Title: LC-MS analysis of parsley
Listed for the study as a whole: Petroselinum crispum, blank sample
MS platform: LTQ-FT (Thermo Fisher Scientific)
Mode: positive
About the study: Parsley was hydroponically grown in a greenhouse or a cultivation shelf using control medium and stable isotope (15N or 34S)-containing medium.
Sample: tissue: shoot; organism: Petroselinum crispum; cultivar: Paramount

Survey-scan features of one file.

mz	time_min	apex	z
691.0888	41.08	4.5e4	-
425.1443	41.11	9.7e4	1
339.0922	41.11	9.1e4	1
339.1074	41.15	5.7e4	-
614.3386	41.15	5.3e4	-
552.9063	41.15	4.7e4	-
432.1499	41.18	4.2e4	1
614.3217	41.21	5.3e4	-
415.1235	41.21	3.7e4	1
533.2593	41.25	4.8e4	1
456.2522	41.25	4.1e4	-
373.1129	41.28	6.6e4	1
542.2596	41.28	6.0e4	1
363.1802	41.28	4.8e4	1
525.2331	41.28	4.0e4	1
412.2179	41.32	4.8e4	-
681.1664	41.35	9.1e4	1
570.2757	41.35	6.0e4	1
507.2073	41.35	5.0e4	-
611.1609	41.42	8.2e4	1
463.2175	41.45	4.6e4	1
509.1768	41.45	3.7e4	-
465.2330	41.52	6.8e4	1
467.2487	41.52	6.5e4	1
482.2596	41.55	7.2e4	1
389.2170	41.55	5.1e4	1
691.0934	41.62	4.4e4	-
614.3196	41.65	7.3e4	-
542.2443	41.69	9.9e4	1
425.1442	41.69	6.8e4	1
552.8881	41.69	6.2e4	-
798.3022	41.69	4.7e4	1
768.2712	41.69	4.5e4	-
502.6284	41.69	4.3e4	-
751.2448	41.69	4.2e4	1
659.2905	41.69	3.7e4	1
363.1649	41.72	1.2e5	1
552.8792	41.72	5.0e4	-
365.0634	41.75	5.4e4	1
345.1372	41.75	4.2e4	-
781.3492	41.79	6.3e4	1
707.1276	41.79	5.1e4	1
323.2064	41.79	4.7e4	-
472.2753	41.79	4.7e4	-
711.1771	41.82	7.5e4	1
614.2982	41.82	7.0e4	-
552.8712	41.82	5.9e4	-
691.0823	41.82	5.7e4	-
478.2284	41.82	5.1e4	-
502.6133	41.82	4.0e4	-
789.8067	41.82	3.8e4	-
401.1806	41.86	1.3e5	1
327.1074	41.86	1.1e5	1
445.1340	41.86	5.1e4	-
325.1129	41.86	4.9e4	-
675.1900	41.86	3.9e4	-
372.1652	41.86	3.9e4	-
653.2078	41.89	1.4e5	1
436.2177	41.89	1.3e5	1
670.2345	41.89	1.1e5	1
762.3182	41.89	1.0e5	1
614.3257	41.89	7.3e4	-
745.2918	41.89	6.8e4	1
691.1101	41.89	5.9e4	-
419.1911	41.89	5.7e4	1
519.1861	41.89	4.8e4	1
581.2442	41.89	3.8e4	-
789.8368	41.89	3.7e4	-
608.2188	41.92	7.6e4	1
614.3076	41.92	5.9e4	-
677.1658	41.92	4.5e4	1
489.1603	41.92	4.5e4	-
349.0894	41.92	3.8e4	-
429.1392	41.92	3.7e4	-
843.2193	42.02	5.7e4	1
473.2132	42.05	4.4e4	1
535.2751	42.08	1.1e5	1
413.1079	42.08	1.0e5	1
430.1344	42.08	8.4e4	1
691.1160	42.08	4.6e4	-
691.1005	42.15	5.4e4	-
443.1912	42.18	8.8e4	1
482.2597	42.22	6.0e4	1
614.3494	42.22	4.9e4	-
691.1399	42.22	4.3e4	-
385.1857	42.25	5.4e4	1
522.2910	42.25	3.6e4	1
653.2819	42.29	1.0e5	1
480.2440	42.29	8.0e4	-
549.2907	42.29	5.3e4	1
585.2392	42.29	4.6e4	1
727.2081	42.36	8.8e4	1
829.2189	42.39	6.0e4	1
1041.3100	42.39	4.3e4	1
626.2456	42.42	4.4e4	1
370.2436	42.42	4.3e4	1
484.2752	42.46	6.1e4	1
342.2122	42.46	4.3e4	-
449.2381	42.46	4.3e4	-
614.3172	42.46	4.1e4	-
513.2543	42.52	7.6e4	1
395.1912	42.62	5.8e4	-
552.9007	42.65	7.2e4	-
691.1214	42.65	7.0e4	-
582.1538	42.65	5.4e4	-
1270.3845	42.68	9.1e4	1
614.3216	42.68	7.4e4	-
552.8919	42.68	6.2e4	-
691.1084	42.68	5.9e4	-
502.6367	42.68	4.6e4	-
369.1182	42.68	4.5e4	-
640.7165	42.72	1.1e5	2
411.1289	42.72	6.6e4	1
789.8386	42.72	3.7e4	-
552.9177	42.75	7.9e4	-
611.1615	42.75	5.6e4	1
629.1486	42.78	5.7e4	1
488.1762	42.78	5.5e4	-
502.6583	42.78	5.2e4	-
393.1182	42.78	4.9e4	-
1093.3790	42.81	7.8e4	1
1198.4053	42.81	3.7e4	1
1128.4166	42.81	3.7e4	1
395.1914	42.84	1.3e5	-
311.1278	42.84	8.1e4	1
472.1534	42.84	4.8e4	-
699.2812	42.84	4.2e4	1
377.1807	42.84	4.0e4	-
614.3551	42.88	8.5e4	-
552.9267	42.88	7.0e4	-
341.1384	42.88	6.5e4	-
307.1024	42.88	4.2e4	-
552.9100	42.91	9.3e4	-
502.6459	42.91	6.1e4	-
861.4348	42.91	5.9e4	1
441.2332	42.91	5.2e4	-
614.3436	42.94	1.0e5	-
691.1326	42.94	8.9e4	-
789.8644	42.94	5.2e4	-
1160.3853	42.94	5.2e4	1
394.9382	42.94	4.5e4	-
1382.2181	42.94	4.3e4	-
1125.8739	42.94	4.2e4	-
1105.7910	42.94	4.1e4	-
138.0514	42.94	3.7e4	-
502.6528	42.97	4.5e4	-
979.2746	42.97	3.9e4	1
690.2768	42.97	3.9e4	-
614.3687	42.97	3.8e4	-
695.2491	43.00	5.4e4	-
653.2825	43.03	4.3e4	-
488.1768	43.06	7.1e4	1
643.3179	43.10	4.3e4	-
773.4179	43.13	4.0e4	1
585.2394	43.13	4.0e4	-
552.8921	43.16	4.0e4	-
691.1080	43.16	3.9e4	-
697.1979	43.30	1.1e5	1
475.2176	43.37	7.7e4	1
552.8851	43.37	6.7e4	-
614.3175	43.37	6.6e4	-
691.1048	43.37	5.6e4	-
752.1860	43.37	4.7e4	1
502.6266	43.37	3.9e4	-
789.8255	43.37	3.8e4	-
467.2488	43.43	7.2e4	1
501.2333	43.46	4.1e4	1
955.5450	43.46	3.7e4	1
415.1599	43.49	8.0e4	-
552.8977	43.49	5.0e4	-
371.2065	43.52	1.1e5	1
434.2022	43.52	5.5e4	1
713.2299	43.55	1.1e5	1
499.1812	43.55	9.6e4	1
691.1456	43.55	4.9e4	-
605.1718	43.55	4.2e4	1
385.1495	43.58	5.1e4	-
547.2025	43.58	4.8e4	1
502.6196	43.58	3.9e4	-
339.1075	43.61	5.0e4	-
701.1947	43.64	7.7e4	1
1078.3071	43.68	1.3e5	1
503.1914	43.68	5.8e4	1
1064.3272	43.71	1.1e5	1
734.2652	43.71	5.9e4	1
764.2410	43.71	4.1e4	1
516.2013	43.86	8.3e4	-
614.3436	43.86	5.3e4	-
691.1346	43.86	4.3e4	-
581.1505	43.86	3.7e4	-
423.1287	43.89	5.6e4	-
539.3429	43.89	4.5e4	1
552.8948	43.92	5.6e4	-
503.2488	43.96	5.3e4	-
611.2338	43.96	4.9e4	1
552.8811	43.96	4.5e4	-
757.1982	43.96	4.0e4	1
699.2653	43.99	8.3e4	1
696.3862	43.99	5.3e4	2
711.2879	44.02	7.5e4	1
